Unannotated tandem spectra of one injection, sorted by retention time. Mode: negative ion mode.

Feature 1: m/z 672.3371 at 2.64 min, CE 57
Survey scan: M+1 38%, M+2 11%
63.095 14
115.866 16
180.115 25
185.951 18
672.336 100

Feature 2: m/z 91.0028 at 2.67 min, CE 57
57.823 100
61.325 91
67.503 98
67.560 87
67.951 99

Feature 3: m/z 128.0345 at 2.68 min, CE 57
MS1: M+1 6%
70.212 5
128.034 100

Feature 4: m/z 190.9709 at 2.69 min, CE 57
57.034 5
85.029 21
87.008 37
111.008 100
129.018 6

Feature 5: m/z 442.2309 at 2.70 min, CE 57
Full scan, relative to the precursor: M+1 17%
65.924 6
113.071 16
127.051 8
158.893 8
169.096 8
180.114 19
198.126 12
442.230 100

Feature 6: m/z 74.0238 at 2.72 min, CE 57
60.918 5
74.024 100

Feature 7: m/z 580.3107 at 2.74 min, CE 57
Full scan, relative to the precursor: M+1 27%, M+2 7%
104.946 14
127.050 18
147.839 16
150.872 13
520.018 16
535.602 15
580.310 100

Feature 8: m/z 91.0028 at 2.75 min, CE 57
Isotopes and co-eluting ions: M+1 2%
73.104 100
79.966 94

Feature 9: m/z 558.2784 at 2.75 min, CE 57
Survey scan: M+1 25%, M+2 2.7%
59.949 20
151.199 24
168.007 27
180.100 23
341.201 24
344.758 22
360.859 24
375.148 25
558.277 100

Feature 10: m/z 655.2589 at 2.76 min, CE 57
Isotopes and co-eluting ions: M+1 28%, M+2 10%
71.955 20
75.950 20
159.169 23
483.005 23
655.260 100

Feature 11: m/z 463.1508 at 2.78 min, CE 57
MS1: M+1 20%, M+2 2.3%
67.092 32
347.139 66
348.120 48
382.464 34
463.150 100

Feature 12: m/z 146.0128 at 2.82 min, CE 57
102.055 100
128.034 42

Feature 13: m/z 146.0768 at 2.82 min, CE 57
102.055 100
128.035 40

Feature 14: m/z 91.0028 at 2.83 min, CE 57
50.663 94
65.342 100
70.133 100

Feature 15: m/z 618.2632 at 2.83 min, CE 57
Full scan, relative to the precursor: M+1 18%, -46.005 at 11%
55.196 69
88.573 88
117.583 86
154.736 100
451.271 99
543.528 76

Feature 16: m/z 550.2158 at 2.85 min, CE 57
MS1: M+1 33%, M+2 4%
54.996 86
62.050 83
101.047 100
141.128 90

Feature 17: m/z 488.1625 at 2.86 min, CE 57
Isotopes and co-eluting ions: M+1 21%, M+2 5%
51.429 13
79.415 14
102.056 19
111.202 18
111.397 18
118.467 18
146.045 100

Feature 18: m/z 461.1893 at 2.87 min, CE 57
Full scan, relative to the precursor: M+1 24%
84.848 16
88.717 16
206.752 27
443.179 40
461.190 100

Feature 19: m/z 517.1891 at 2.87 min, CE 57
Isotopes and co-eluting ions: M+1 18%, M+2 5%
73.890 15
74.024 20
81.905 16
131.046 33
175.072 100
206.761 18
330.011 17
335.685 19
380.438 18

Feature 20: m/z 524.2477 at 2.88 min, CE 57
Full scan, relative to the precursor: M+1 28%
111.010 41
120.142 48
186.877 44
402.252 60
524.249 100

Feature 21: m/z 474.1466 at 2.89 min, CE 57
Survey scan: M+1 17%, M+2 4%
88.039 25
132.030 100
240.792 9
247.032 9
324.920 11
454.012 11

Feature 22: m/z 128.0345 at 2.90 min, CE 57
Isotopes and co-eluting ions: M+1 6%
51.451 6
128.034 100

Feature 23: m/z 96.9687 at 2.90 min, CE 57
78.958 100
96.969 10

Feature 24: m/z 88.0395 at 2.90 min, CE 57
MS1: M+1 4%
55.077 4
88.039 100

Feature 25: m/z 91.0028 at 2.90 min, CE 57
67.993 91
73.422 100

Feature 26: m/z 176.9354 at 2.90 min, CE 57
78.958 100
158.925 16
176.936 15

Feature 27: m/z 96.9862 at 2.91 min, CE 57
78.958 100

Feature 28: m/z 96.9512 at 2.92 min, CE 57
78.958 100

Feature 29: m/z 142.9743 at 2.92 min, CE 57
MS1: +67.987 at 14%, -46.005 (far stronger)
58.399 77
61.282 92
88.471 100
92.545 86

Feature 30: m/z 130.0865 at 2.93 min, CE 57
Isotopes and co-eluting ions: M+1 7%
53.573 5
130.087 100

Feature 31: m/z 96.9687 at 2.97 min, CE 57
78.958 100
96.969 11

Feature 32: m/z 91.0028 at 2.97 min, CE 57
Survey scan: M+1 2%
52.230 100
52.310 96

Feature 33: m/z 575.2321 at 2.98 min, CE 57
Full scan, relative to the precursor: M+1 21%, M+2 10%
54.912 49
557.220 72
575.233 100

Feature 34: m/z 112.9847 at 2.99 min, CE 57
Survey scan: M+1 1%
68.995 100

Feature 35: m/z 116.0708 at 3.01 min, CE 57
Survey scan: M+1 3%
99.925 68
116.071 100

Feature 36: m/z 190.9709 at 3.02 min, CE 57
57.034 5
85.029 22
87.008 43
111.008 100
129.019 7

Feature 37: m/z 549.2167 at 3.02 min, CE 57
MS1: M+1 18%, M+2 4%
56.007 36
82.896 31
180.849 34
549.215 100

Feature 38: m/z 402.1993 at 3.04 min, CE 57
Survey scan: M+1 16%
84.012 40
128.035 68
267.200 34
344.708 41
402.198 100

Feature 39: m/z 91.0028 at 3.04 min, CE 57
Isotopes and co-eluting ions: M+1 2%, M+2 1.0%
51.388 94
56.275 85
57.977 100
64.627 90

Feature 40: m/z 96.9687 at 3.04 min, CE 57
78.958 100
96.969 13

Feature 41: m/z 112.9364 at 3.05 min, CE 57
68.995 38
79.956 38
112.936 100

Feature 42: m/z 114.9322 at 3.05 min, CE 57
77.970 2
79.956 17
81.952 15
81.960 2
114.932 100

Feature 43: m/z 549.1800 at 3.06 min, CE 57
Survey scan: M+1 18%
50.969 85
413.853 100

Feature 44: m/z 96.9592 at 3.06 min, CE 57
78.958 15
79.956 21
96.959 100

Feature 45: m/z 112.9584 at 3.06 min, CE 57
68.995 25
79.956 100
112.961 5

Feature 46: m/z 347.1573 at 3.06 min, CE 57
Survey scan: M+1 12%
55.179 58
65.681 56
117.410 73
132.224 64
151.255 57
157.857 77
327.206 73
329.146 100

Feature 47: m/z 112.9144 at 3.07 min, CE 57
63.961 5
68.995 20
79.956 100

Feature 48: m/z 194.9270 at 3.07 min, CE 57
79.956 6
96.959 100

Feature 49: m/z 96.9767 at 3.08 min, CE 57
78.958 14
79.956 100

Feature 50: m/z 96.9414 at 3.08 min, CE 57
78.958 14
79.956 100

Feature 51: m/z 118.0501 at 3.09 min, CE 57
72.008 53
74.024 100
100.925 95
118.049 40

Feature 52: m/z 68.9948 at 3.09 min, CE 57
61.904 10
68.995 100

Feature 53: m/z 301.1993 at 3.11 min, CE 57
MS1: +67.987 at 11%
60.081 21
61.931 16
215.188 26
301.199 100

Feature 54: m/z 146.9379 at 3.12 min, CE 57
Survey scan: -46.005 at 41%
50.680 39
58.373 51
59.156 38
87.008 61
87.925 67
102.948 100

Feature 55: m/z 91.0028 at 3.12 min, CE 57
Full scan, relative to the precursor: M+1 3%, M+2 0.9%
51.964 88
52.013 76
54.947 95
55.009 83
55.915 86
60.983 90
62.999 78
70.089 80
76.069 87
77.031 100
78.931 97
80.965 83
88.914 80

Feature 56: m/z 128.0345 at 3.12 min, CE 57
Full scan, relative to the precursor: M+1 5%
57.955 6
128.034 100

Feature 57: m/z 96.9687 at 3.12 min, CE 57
78.958 100
79.956 31

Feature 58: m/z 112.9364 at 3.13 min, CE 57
68.995 100
79.956 6
112.937 15

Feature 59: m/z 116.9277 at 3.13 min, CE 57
73.029 14
99.925 82
104.932 7
116.928 100

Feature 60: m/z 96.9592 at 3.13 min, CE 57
78.958 88
79.956 19
96.959 100

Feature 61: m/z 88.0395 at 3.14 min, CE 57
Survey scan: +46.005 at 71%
51.974 33
59.717 34
63.647 41
69.620 38
88.039 100

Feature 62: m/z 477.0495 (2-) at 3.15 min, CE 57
77.274 52
78.958 100
220.147 54
241.196 52
318.759 52
363.500 51
384.123 54
804.260 55

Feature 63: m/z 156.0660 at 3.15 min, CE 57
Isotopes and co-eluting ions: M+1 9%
51.753 39
57.284 37
81.745 43
93.454 46
114.443 43
134.784 75
156.067 100

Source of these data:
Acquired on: Thermo Q Exactive HF hybrid Orbitrap
Study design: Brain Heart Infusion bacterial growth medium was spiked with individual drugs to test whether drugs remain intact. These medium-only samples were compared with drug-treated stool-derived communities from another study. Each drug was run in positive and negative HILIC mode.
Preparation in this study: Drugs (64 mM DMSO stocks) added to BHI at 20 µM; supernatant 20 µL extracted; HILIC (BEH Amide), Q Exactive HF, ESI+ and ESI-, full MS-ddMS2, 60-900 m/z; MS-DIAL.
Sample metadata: run type: medium control; treatment: Granisetronhydrochloride; dose: 20 µM; medium: Brain Heart Infusion; material: bacterial growth medium
Data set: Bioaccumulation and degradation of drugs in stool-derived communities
